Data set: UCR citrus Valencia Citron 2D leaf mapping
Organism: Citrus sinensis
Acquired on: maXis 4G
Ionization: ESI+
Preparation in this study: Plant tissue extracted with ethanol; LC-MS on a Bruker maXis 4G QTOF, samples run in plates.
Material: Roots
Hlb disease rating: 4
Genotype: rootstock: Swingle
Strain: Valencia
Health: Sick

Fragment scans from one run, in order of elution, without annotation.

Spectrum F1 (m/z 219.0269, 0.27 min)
104.102 45
144.103 73
160.101 39
162.038 45
172.093 93
179.033 41
195.974 51
201.118 42
209.064 70
219.026 999

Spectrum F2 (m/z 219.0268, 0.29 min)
85.031 144
115.033 130
126.093 177
127.003 139
128.070 223
137.067 163
158.020 158
172.095 999
183.780 135
219.026 972

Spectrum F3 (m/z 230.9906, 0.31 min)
116.072 504
127.032 367
142.086 999
172.096 357
176.043 490
186.108 680
209.056 490
212.016 245
229.155 553
230.987 769

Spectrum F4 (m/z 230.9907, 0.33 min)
131.976 795
175.041 771
176.043 819
195.049 421
201.059 421
209.050 698
213.056 445
214.063 554
229.086 999
230.987 457

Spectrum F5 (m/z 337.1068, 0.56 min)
147.117 77
149.068 63
242.870 74
259.110 102
283.052 104
291.068 77
291.999 66
318.879 71
331.884 69
337.106 999

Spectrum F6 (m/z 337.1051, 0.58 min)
127.046 95
161.011 65
161.048 75
259.099 77
274.087 77
297.997 67
306.059 75
309.825 80
311.094 60
337.108 999

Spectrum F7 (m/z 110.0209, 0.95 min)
87.004 999
91.028 143
96.010 659
97.018 139
98.011 129
99.012 148
108.018 134

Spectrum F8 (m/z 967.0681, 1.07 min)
185.054 53
321.930 42
545.967 67
705.081 54
772.848 41
789.989 163
921.751 41
922.009 999
923.007 287
924.005 53

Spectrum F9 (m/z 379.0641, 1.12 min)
147.045 236
169.030 103
233.028 348
241.120 121
275.013 118
313.020 82
331.002 97
331.213 82
377.000 85
379.067 999

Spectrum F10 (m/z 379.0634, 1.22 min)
147.044 357
148.046 179
169.023 156
184.095 258
220.120 999
313.144 311
357.830 163
377.035 190
377.146 251
379.062 904

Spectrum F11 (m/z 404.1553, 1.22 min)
130.053 67
185.036 86
202.069 58
231.022 81
278.047 63
327.117 91
335.122 77
343.135 74
402.153 105
404.154 999

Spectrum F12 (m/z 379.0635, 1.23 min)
119.052 229
147.038 94
150.050 97
202.109 384
220.119 999
233.025 489
257.042 117
284.065 91
361.073 100
379.061 996

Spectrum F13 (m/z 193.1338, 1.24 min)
84.962 61
105.034 81
121.068 58
153.055 73
155.948 81
170.035 71
176.104 248
177.106 149
182.029 81
193.132 999

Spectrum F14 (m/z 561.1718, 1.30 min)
118.064 65
146.062 172
159.091 42
188.070 923
189.077 96
205.098 999
206.105 69
337.108 56

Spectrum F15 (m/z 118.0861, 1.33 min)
91.056 193
118.085 999

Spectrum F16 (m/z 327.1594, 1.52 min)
124.122 102
205.098 113
225.079 99
239.072 287
241.051 113
243.107 129
271.078 118
285.111 290
297.113 317
327.157 999

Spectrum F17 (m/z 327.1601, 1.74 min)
145.066 144
183.081 125
213.059 125
239.072 337
243.065 108
255.060 125
271.097 110
285.110 204
297.113 291
327.156 999

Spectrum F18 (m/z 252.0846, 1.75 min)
85.029 110
88.041 165
91.055 490
105.036 106
134.045 999
135.049 172
136.078 125
178.045 133
201.061 141
234.079 505

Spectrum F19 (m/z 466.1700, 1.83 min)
106.072 271
161.139 284
174.092 316
285.140 329
289.056 606
290.058 245
380.171 760
403.221 245
464.199 277
466.168 999

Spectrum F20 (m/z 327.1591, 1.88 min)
203.035 140
211.075 114
215.104 166
227.082 143
229.056 120
239.081 169
259.099 127
271.098 192
272.098 156
327.157 999

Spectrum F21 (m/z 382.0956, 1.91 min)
191.033 255
203.034 96
219.065 999
243.061 100
261.027 41
261.072 314
262.080 150
293.102 43
313.142 58
382.097 288

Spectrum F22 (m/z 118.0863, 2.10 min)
117.976 86
118.065 77
118.086 999

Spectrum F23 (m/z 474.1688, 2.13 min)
126.026 59
127.033 203
185.098 493
186.105 127
203.070 133
223.060 62
230.099 92
430.180 999
431.178 154
474.168 689

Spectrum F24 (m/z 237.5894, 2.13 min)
127.034 369
147.041 83
175.040 257
186.108 232
187.040 184
188.043 57
203.070 999
204.072 110
230.094 409
231.096 93

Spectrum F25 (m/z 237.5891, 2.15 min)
127.033 316
129.030 49
175.040 275
186.106 235
187.041 115
203.071 999
204.074 120
230.096 418
231.099 81
236.085 62

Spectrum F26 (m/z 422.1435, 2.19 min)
134.059 999
176.069 126
188.073 157
225.152 76
242.118 413
260.091 462
260.132 119
271.089 59
300.083 80
324.084 96

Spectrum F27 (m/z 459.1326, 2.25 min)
152.071 517
174.971 125
225.031 101
297.076 119
315.086 119
339.088 411
440.104 161
457.120 158
457.196 169
459.133 999

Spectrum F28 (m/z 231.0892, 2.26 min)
110.972 362
122.013 437
152.113 350
174.047 437
175.041 487
176.042 537
188.048 736
215.067 736
229.083 836
231.092 999

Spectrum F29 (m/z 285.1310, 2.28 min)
187.063 75
198.057 71
226.046 71
243.051 87
256.060 78
258.075 70
262.922 54
268.063 61
271.048 87
285.132 999

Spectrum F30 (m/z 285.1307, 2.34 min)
159.070 48
181.050 52
187.051 86
188.099 34
214.126 72
215.060 36
220.018 40
265.217 54
267.065 76
285.131 999

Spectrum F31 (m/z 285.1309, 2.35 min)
124.989 38
182.062 35
220.049 76
227.092 41
235.134 40
240.911 41
244.915 41
250.071 40
265.120 38
285.132 999

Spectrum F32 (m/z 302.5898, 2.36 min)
105.034 583
145.055 535
147.033 476
219.014 476
224.108 868
237.038 464
259.099 999
279.045 999
284.071 833
298.085 606

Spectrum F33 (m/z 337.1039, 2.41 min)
187.778 99
200.984 69
226.047 76
247.099 67
260.127 76
289.126 72
303.171 76
320.185 69
335.121 99
337.106 999

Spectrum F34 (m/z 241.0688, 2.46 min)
129.071 84
132.025 81
159.056 162
181.047 196
217.945 43
241.065 999

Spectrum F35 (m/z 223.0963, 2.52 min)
117.978 80
121.029 999
141.959 160
162.032 205
179.053 146
182.985 90
190.025 80
204.144 90
209.039 97
223.099 867

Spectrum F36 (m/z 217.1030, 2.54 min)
121.064 999
122.067 177
123.080 105
134.059 972
135.061 209
152.071 70
168.152 75
193.056 107
197.019 70
217.103 147

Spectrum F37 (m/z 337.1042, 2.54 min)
158.061 281
159.064 61
172.075 94
212.108 68
213.120 61
230.121 177
249.094 64
271.988 63
318.169 71
337.105 999

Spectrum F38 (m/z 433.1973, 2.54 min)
116.047 46
122.061 53
134.059 999
135.064 142
296.113 200
433.196 538

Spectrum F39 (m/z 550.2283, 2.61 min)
105.033 162
203.073 60
213.092 66
224.107 999
225.111 154
242.118 724
243.117 83
404.167 106
526.998 54

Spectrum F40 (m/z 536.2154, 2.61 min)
105.034 201
207.069 163
224.106 878
225.105 213
242.120 999
245.076 334
259.098 238
330.963 176
511.011 217
533.188 209

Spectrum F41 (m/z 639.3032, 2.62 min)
321.171 164
415.251 200
439.246 364
440.252 200
445.256 503
446.266 252
457.262 851
458.267 200
475.272 999
476.272 563

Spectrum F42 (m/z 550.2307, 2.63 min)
105.035 179
187.042 85
224.072 86
224.108 999
225.109 93
242.116 989
243.126 187
404.177 74
405.168 80
526.999 98

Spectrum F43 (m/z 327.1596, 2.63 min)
172.086 147
217.045 193
227.072 147
239.073 408
259.100 311
271.096 444
285.075 168
285.109 487
297.105 154
327.162 999

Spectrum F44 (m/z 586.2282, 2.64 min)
147.045 38
174.091 35
175.040 92
200.107 46
207.067 186
218.117 170
336.138 30
380.171 576
381.174 94
586.228 999

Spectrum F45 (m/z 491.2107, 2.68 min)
175.036 180
179.145 97
189.129 104
203.068 146
207.137 141
208.135 109
225.150 408
231.056 129
243.153 115
245.081 999

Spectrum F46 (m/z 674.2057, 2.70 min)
224.110 74
226.114 35
407.114 34
433.092 43
451.108 37
588.202 61
589.207 37
630.212 159
631.223 53
674.206 999

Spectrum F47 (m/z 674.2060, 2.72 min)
207.065 35
213.068 37
213.091 95
224.112 67
225.118 47
349.144 41
375.142 38
451.109 116
630.210 125
674.205 999

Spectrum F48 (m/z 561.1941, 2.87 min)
279.127 292
337.103 342
343.117 207
389.034 216
461.059 288
495.071 180
497.073 283
540.512 211
559.149 220
561.190 999

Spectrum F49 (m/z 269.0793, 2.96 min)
123.043 93
145.033 107
153.069 93
170.060 126
216.030 112
227.191 98
228.010 107
228.080 121
258.056 173
269.076 999

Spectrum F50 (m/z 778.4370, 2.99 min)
195.113 48
212.136 40
234.988 44
270.008 34
326.159 33
377.175 34
411.123 42
493.265 40
680.407 39
778.438 999

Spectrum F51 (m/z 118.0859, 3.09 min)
91.056 95
118.085 999

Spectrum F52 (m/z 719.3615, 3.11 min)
185.137 86
355.121 65
381.118 71
457.145 117
458.142 122
539.306 66
701.336 74
702.360 69
703.345 66
719.358 999

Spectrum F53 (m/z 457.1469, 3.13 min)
191.146 109
229.073 54
231.071 76
232.071 488
233.088 59
234.090 54
285.100 65
369.154 65
455.187 75
457.147 999

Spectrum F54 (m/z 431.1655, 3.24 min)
145.061 77
183.112 999
184.119 291
224.104 82
274.079 80
281.005 89
328.082 75
343.212 68
356.085 75
370.154 77

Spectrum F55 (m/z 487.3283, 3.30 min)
100.112 593
101.116 40
487.328 999

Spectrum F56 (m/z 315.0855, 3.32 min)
149.019 124
149.061 999
150.060 195
193.099 146
218.094 124
221.118 131
257.084 116
278.943 128
295.131 113
315.082 672

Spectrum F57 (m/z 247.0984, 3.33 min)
118.055 111
130.063 306
158.060 999
186.081 102
189.054 173
200.102 130
211.139 108
228.100 625
229.083 272
247.096 405

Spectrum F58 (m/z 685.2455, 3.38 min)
194.094 73
205.048 337
232.074 77
256.135 140
370.086 113
427.138 100
427.248 105
445.148 92
459.167 195
685.247 999

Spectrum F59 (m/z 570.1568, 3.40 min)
130.051 153
131.048 141
147.043 418
172.024 151
177.034 239
226.054 362
275.060 151
329.063 253
404.095 999
552.152 597

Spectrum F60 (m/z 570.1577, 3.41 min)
131.046 285
177.031 655
226.052 714
275.050 319
281.061 277
306.075 306
404.099 999
406.097 260
552.158 596
567.256 319

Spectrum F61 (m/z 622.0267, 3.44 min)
207.069 78
229.087 94
287.107 76
294.115 205
349.969 93
365.144 75
370.072 119
395.103 76
460.117 75
622.030 999

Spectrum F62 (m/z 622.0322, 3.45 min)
207.061 143
289.180 63
337.103 59
370.047 70
372.083 69
439.243 64
457.262 75
539.999 65
540.039 64
622.032 999

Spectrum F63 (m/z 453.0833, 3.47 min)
175.038 83
187.040 68
203.070 999
204.073 116
245.081 413
453.087 44

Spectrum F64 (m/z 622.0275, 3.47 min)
176.042 78
207.066 134
207.124 83
245.083 83
285.951 80
287.948 109
370.071 108
439.257 83
457.262 85
622.029 999

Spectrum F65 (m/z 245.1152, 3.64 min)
141.061 105
163.000 85
168.090 100
184.052 150
189.047 250
190.046 95
222.095 105
229.090 295
233.058 165
245.114 999

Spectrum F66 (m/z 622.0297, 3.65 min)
153.094 53
213.091 57
245.939 62
282.151 62
287.954 56
329.956 54
378.183 59
441.222 59
591.288 54
622.026 999

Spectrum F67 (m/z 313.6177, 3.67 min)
105.035 152
149.062 999
161.131 117
215.088 138
226.092 119
229.099 290
254.089 128
263.089 182
272.097 168
280.134 111

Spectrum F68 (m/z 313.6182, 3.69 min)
149.060 999
189.097 101
203.094 104
227.048 123
229.094 104
237.121 117
250.100 156
259.110 172
263.092 240
294.073 214

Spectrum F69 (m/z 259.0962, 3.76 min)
184.077 58
189.054 56
205.048 84
217.052 130
226.066 44
226.126 77
227.071 58
229.050 171
243.054 133
259.099 999

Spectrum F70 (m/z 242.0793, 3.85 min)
97.105 257
147.086 211
160.058 217
184.041 211
184.059 245
188.048 268
203.070 999
213.053 468
230.057 679
242.077 594

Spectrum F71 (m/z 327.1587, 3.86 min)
211.076 137
215.077 112
229.049 168
239.076 235
241.045 190
253.090 176
271.095 347
297.108 123
325.188 98
327.156 999

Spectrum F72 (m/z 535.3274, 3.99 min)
133.084 70
148.112 999
149.116 107
337.111 57
535.328 541

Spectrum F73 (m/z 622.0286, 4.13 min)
199.077 102
245.939 63
269.931 66
287.949 60
393.968 69
475.995 77
511.607 72
540.001 60
609.237 60
622.028 999

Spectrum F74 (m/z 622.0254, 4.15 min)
356.958 57
365.141 68
413.975 75
540.011 62
557.094 62
558.042 60
559.284 151
619.258 57
619.304 310
622.029 999

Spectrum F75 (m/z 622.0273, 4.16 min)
220.950 63
337.098 61
416.965 75
515.292 63
528.142 78
540.001 65
559.293 83
619.310 151
620.312 111
622.026 999

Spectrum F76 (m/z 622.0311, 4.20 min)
225.115 76
245.930 81
337.105 103
412.212 87
477.999 72
531.944 62
538.206 67
540.003 83
558.014 72
622.028 999

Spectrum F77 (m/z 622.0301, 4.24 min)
152.083 51
186.968 53
211.117 50
367.973 51
393.969 51
413.677 50
413.976 85
477.988 106
619.278 56
622.029 999

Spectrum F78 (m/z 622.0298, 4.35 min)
219.024 58
247.942 66
292.097 56
299.082 71
324.087 72
337.107 105
439.252 87
539.997 82
612.529 64
622.027 999

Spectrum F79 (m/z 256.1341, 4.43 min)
105.034 347
167.071 139
176.071 175
189.052 457
217.055 171
226.084 318
229.049 220
236.976 151
254.117 204
256.136 999

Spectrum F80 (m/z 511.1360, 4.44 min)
163.043 76
227.067 65
251.062 155
281.083 58
285.117 55
286.113 93
299.087 52
372.292 46
386.192 47
511.137 999

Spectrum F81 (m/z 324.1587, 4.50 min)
105.034 999
202.123 183
239.072 214
252.090 94
255.061 87
273.082 71
285.112 112
297.115 79
314.070 69
324.157 655

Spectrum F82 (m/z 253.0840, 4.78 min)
219.208 99
228.966 59
229.017 103
229.082 59
253.082 999

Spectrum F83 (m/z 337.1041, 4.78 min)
224.073 54
241.058 62
265.112 73
282.096 163
291.103 70
294.115 64
315.156 57
324.104 62
335.185 82
337.105 999

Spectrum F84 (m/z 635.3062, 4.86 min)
355.192 318
363.197 322
395.111 673
423.220 560
441.220 391
451.214 403
469.222 999
470.219 314
487.227 628
529.235 411

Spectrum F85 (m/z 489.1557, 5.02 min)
175.038 526
227.075 159
239.072 142
243.093 149
267.099 496
285.112 999
286.117 270
371.190 155
471.220 162
473.163 155

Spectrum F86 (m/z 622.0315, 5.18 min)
203.030 75
247.934 77
257.081 73
313.137 158
349.965 116
351.960 81
393.972 163
445.212 79
515.196 94
622.029 999

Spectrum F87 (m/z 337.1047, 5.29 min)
98.975 239
116.985 137
134.994 159
158.013 133
220.096 118
234.094 184
289.158 88
291.108 104
305.185 84
337.105 999

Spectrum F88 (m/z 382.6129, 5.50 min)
175.039 89
229.087 296
257.069 197
266.070 917
275.076 304
303.057 253
362.100 292
371.106 999
372.113 93
380.110 329

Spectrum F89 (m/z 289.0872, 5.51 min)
175.042 195
187.042 110
229.087 897
251.067 514
257.065 360
266.071 999
269.080 123
275.075 939
276.082 115
285.045 165

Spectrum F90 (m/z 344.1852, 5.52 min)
188.072 346
189.054 218
200.070 227
224.117 104
242.118 999
243.123 89
259.097 113
260.122 149
286.074 306
344.184 568

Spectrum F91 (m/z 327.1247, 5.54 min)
155.083 358
211.075 500
231.065 343
239.068 999
253.086 425
255.068 440
257.083 418
271.097 709
272.105 336
285.111 746

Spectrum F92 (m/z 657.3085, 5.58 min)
188.064 15
227.088 50
245.141 70
267.125 22
413.178 140
414.181 63
429.148 18
453.204 76
454.216 36
657.309 999

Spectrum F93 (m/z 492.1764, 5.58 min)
229.086 55
230.096 54
251.071 169
264.101 999
265.102 179
267.101 59
282.105 303
283.120 63
489.226 106
490.229 66

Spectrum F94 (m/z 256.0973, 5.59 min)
184.073 59
198.051 29
213.080 168
214.081 47
217.048 44
227.073 36
236.034 50
241.072 100
243.065 53
256.098 999

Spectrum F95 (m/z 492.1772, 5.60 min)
175.037 63
251.070 229
264.101 915
265.101 150
282.107 208
305.131 65
401.242 118
445.235 80
489.227 999
490.226 449

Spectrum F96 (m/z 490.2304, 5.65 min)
175.039 79
213.058 94
241.087 60
373.182 174
374.184 97
399.229 57
401.250 372
445.236 459
446.238 89
490.227 999

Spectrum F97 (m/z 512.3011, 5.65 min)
84.962 45
195.076 40
206.108 48
251.065 69
281.080 223
282.085 90
319.029 43
377.245 63
467.239 51
512.301 999

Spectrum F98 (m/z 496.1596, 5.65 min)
233.121 51
258.077 547
259.075 83
286.071 638
287.078 135
288.068 88
478.136 58
493.117 84
494.120 72
496.158 999

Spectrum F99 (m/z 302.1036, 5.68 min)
243.102 185
244.063 221
252.065 165
257.069 180
258.069 257
258.090 148
269.070 160
286.074 297
287.077 642
302.106 999

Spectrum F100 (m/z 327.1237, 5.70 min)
83.050 188
199.068 101
200.071 124
228.068 407
242.082 352
256.060 119
268.059 220
270.076 999
271.083 293
291.194 107
